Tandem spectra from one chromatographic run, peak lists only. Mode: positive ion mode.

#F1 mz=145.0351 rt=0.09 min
<MZ>62.9294 78.9968 84.9598 97.0076 102.9701 104.0084 116.0338 120.0235 121.9659 122.0191 126.9554 145.0351</MZ>
<ab>1 1 19 7 2 2 1 1 12 100 2 1</ab>

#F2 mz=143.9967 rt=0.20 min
<MZ>62.9294 78.9974 83.9298 84.9375 84.9597 97.0075 102.0127 102.9482 102.9702 120.0234 120.9809 121.9659 122.0190 125.9648 126.9554 128.9526</MZ>
<ab>1 2 2 1 100 13 2 2 15 38 2 10 44 1 1 1</ab>

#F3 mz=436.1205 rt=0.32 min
<MZ>84.0808 422.0589 436.1213</MZ>
<ab>10 7 100</ab>

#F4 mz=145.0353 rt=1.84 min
<MZ>78.9972 84.9597 97.0075 102.9700 104.0087 118.0650 121.9661 122.0192 145.0350</MZ>
<ab>2 17 8 1 4 1 10 100 2</ab>

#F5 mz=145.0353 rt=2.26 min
<MZ>62.9294 84.9597 97.0075 102.9703 103.9558 104.0086 118.0646 121.9660 122.0192 145.0356</MZ>
<ab>4 15 8 2 1 3 1 14 100 1</ab>

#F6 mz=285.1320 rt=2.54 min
<MZ>70.0655 97.9330 105.1223 114.0663 139.9023 148.9573 170.0595 276.0688 285.1303</MZ>
<ab>11 5 6 12 5 5 6 6 100</ab>

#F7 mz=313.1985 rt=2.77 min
<MZ>117.0953 126.0549 146.1741 172.1074 313.1974</MZ>
<ab>7 31 7 13 100</ab>

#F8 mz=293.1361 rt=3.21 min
<MZ>168.1019 247.0754 265.0868 293.1360</MZ>
<ab>32 31 11 100</ab>

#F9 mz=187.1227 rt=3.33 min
<MZ>57.0668 73.0048 83.0856 88.0216 187.1229</MZ>
<ab>5 4 5 42 100</ab>

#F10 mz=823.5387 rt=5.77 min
<MZ>50.9110 94.0063 215.9526 282.8267 413.2357 431.2461 449.2563 450.2631 699.9814</MZ>
<ab>5 8 8 7 49 84 100 18 8</ab>

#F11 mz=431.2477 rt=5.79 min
<MZ>52.0478 63.9760 413.2355 414.2404 431.2466</MZ>
<ab>5 6 92 11 100</ab>

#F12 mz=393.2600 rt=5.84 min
<MZ>96.0441 223.0890 224.0948 241.7976 393.2603</MZ>
<ab>36 5 5 5 100</ab>

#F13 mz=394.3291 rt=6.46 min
<MZ>54.9054 71.0603 116.1583 321.3417 394.3282</MZ>
<ab>5 5 6 8 100</ab>

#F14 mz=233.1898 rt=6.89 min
<MZ>57.0701 67.0545 95.0853 165.8494 233.1880</MZ>
<ab>6 7 6 8 100</ab>

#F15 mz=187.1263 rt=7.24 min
<MZ>66.0812 88.0216 122.9642 160.0877 187.1228</MZ>
<ab>5 53 26 6 100</ab>

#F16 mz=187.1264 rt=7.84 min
<MZ>83.0859 88.0214 122.9642 145.9804 187.1236</MZ>
<ab>9 50 29 7 100</ab>

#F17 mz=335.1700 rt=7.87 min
<MZ>67.8970 72.9372 331.1336 333.1505 335.1668</MZ>
<ab>5 11 11 34 100</ab>

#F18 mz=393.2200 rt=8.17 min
<MZ>50.0409 102.1345 120.9268 152.1156 207.8082 283.9863 307.1352 309.1490 311.1664 327.1622 329.1763 347.1885 352.1917</MZ>
<ab>4 5 4 5 5 5 26 37 20 11 100 39 5</ab>

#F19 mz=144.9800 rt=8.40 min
<MZ>62.9294 103.9554 121.9659 122.9700 144.9819</MZ>
<ab>19 14 100 1 4</ab>

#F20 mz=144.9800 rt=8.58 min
<MZ>62.9294 103.9554 121.9660 122.9698 144.9818</MZ>
<ab>20 13 100 2 5</ab>

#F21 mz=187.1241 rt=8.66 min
<MZ>63.9277 75.0585 83.0853 88.0213 122.9643 123.9642 145.9805 146.9804 187.1224</MZ>
<ab>2 2 4 26 17 4 3 2 100</ab>

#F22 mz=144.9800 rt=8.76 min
<MZ>62.9293 103.9554 121.9659 122.9700 144.9818</MZ>
<ab>21 14 100 1 4</ab>

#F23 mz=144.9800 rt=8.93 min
<MZ>62.9294 103.9554 121.9660 122.9703 144.9819</MZ>
<ab>21 14 100 1 4</ab>

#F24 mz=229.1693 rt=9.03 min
<MZ>148.0874 229.1692</MZ>
<ab>3 100</ab>

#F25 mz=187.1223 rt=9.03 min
<MZ>80.9837 83.0853 88.0215 122.9641 145.9800 154.9533 187.1223</MZ>
<ab>1 2 16 18 6 2 100</ab>

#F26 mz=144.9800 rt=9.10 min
<MZ>62.9294 80.9394 103.9554 121.9660 144.9820</MZ>
<ab>19 1 14 100 4</ab>

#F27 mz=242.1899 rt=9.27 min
<MZ>52.0748 184.8890 242.1906</MZ>
<ab>5 14 100</ab>

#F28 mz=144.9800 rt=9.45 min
<MZ>62.9294 103.9555 120.9647 121.9660 144.9819</MZ>
<ab>17 12 2 100 4</ab>

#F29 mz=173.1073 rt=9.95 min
<MZ>62.4836 62.4891 90.9091 98.3240 173.1065</MZ>
<ab>2 2 2 2 100</ab>

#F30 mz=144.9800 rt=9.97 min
<MZ>62.9294 103.9555 121.9660 131.9618 144.9821</MZ>
<ab>21 12 100 1 4</ab>

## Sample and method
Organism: Rattus
Instrument: Q Exactive
Study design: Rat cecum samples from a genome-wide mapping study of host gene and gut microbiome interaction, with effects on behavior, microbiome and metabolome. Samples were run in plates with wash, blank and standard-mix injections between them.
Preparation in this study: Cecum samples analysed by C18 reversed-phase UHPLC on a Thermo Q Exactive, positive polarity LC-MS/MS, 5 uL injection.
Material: cecum
Method: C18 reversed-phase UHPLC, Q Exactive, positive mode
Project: SEED - Rat Cecum
Accession: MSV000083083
